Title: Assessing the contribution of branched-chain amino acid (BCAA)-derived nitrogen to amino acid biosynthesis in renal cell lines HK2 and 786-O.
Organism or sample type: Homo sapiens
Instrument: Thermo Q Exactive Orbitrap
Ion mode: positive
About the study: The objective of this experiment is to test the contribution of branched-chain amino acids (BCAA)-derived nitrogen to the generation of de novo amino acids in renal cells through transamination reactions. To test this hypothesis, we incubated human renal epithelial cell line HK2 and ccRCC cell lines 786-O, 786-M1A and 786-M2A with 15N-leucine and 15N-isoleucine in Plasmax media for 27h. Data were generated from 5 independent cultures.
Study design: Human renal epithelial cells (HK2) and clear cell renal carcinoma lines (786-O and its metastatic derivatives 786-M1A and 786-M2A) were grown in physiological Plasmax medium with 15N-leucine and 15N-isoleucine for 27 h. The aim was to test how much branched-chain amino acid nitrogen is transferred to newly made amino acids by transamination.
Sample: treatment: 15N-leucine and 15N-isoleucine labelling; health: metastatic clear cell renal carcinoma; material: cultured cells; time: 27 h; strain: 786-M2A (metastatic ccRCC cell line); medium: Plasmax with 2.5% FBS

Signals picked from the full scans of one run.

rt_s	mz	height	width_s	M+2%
349	126.140	4.9e5	19	-
349	400.243	2.3e5	105	-
349	264.158	1.7e5	85	-
349	168.166	1.5e5	14	-
349	302.146	1.2e5	43	-
349	337.223	1.2e5	18	-
349	344.314	9.0e4	40	-
349	105.042	8.4e4	28	-
350	356.216	1.0e6	19	-
350	452.135	3.1e5	23	-
350	170.099	2.6e5	22	-
350	203.138	2.5e5	27	-
350	166.097	2.5e5	158	-
350	444.085	2.3e5	23	-
350	412.349	1.9e5	22	-
350	456.130	1.2e5	17	-
350	260.127	1.0e5	13	-
350	448.079	8.6e4	19	-
352	117.067	6.2e5	5	-
352	88.075	5.8e5	8	-
352	118.090	3.3e5	17	-
352	118.082	2.2e5	17	-
352	222.169	2.0e5	106	-
352	118.099	1.8e5	13	-
352	228.122	1.8e5	23	-
352	212.125	1.5e5	18	-
352	193.133	1.4e5	82	-
352	215.093	1.3e5	43	-
352	143.081	1.2e5	87	-
352	225.134	1.2e5	8	-
352	96.080	1.1e5	19	-
352	224.127	9.7e4	16	-
352	527.433	8.9e4	33	-
353	212.105	3.3e5	30	-
353	313.174	3.1e5	123	-
353	454.132	3.0e5	24	-
353	212.085	2.8e5	34	-
353	79.124	2.6e5	16	-
353	81.044	2.5e5	264	-
353	136.061	2.1e5	23	-
353	262.143	1.9e5	94	-
353	268.153	1.2e5	20	-
353	180.101	1.1e5	11	-
353	430.253	9.3e4	8	-
353	600.465	9.1e4	13	-
353	399.211	8.4e4	16	-
354	280.164	2.2e5	102	-
354	103.124	2.1e5	22	-
354	101.059	1.6e5	91	-
354	508.345	1.2e5	15	-
354	483.406	1.2e5	5	-
354	204.113	1.1e5	13	-
354	244.117	9.4e4	11	-
355	126.131	5.0e5	16	-
355	126.122	3.4e5	18	-
355	126.142	2.7e5	13	-
355	126.151	2.6e5	10	-
355	306.180	2.2e5	37	-
355	213.093	2.1e5	38	-
355	170.117	1.3e5	79	-
355	126.128	1.2e5	18	-
355	126.176	1.2e5	11	-
355	142.116	1.0e5	20	-
355	133.085	9.7e4	22	-
355	215.163	9.1e4	13	-
355	286.016	9.0e4	13	-
357	193.094	2.4e5	96	-
357	342.201	1.7e5	23	-
357	228.058	1.1e5	11	-
357	237.195	9.5e4	9	-
357	150.037	9.5e4	11	-
357	438.304	9.2e4	4	-
358	98.984	5.6e5	15	-
358	240.170	1.4e5	90	-
358	139.050	1.2e5	38	-
358	109.076	1.2e5	14	-
358	191.127	1.1e5	19	-
358	187.126	1.1e5	16	-
359	175.057	3.8e5	11	-
359	212.086	2.3e5	5	-
359	190.049	1.4e5	95	-
359	128.070	1.3e5	91	-
359	95.060	1.1e5	9	-
359	155.117	1.0e5	16	-
359	95.024	9.9e4	21	-
359	196.864	9.0e4	11	-
359	394.188	8.6e4	19	-
359	154.086	8.3e4	8	-
360	247.165	1.5e5	88	-
360	173.080	1.3e5	8	-
360	198.861	9.6e4	4	-
360	210.169	9.3e4	15	-
362	364.341	1.5e5	20	-
362	80.049	1.4e5	30	-
362	160.096	1.1e5	6	-
362	344.226	9.1e4	18	-
362	109.064	8.4e4	19	-
363	88.112	2.0e5	55	-
363	366.049	1.1e5	8	-
364	512.414	2.1e5	38	-
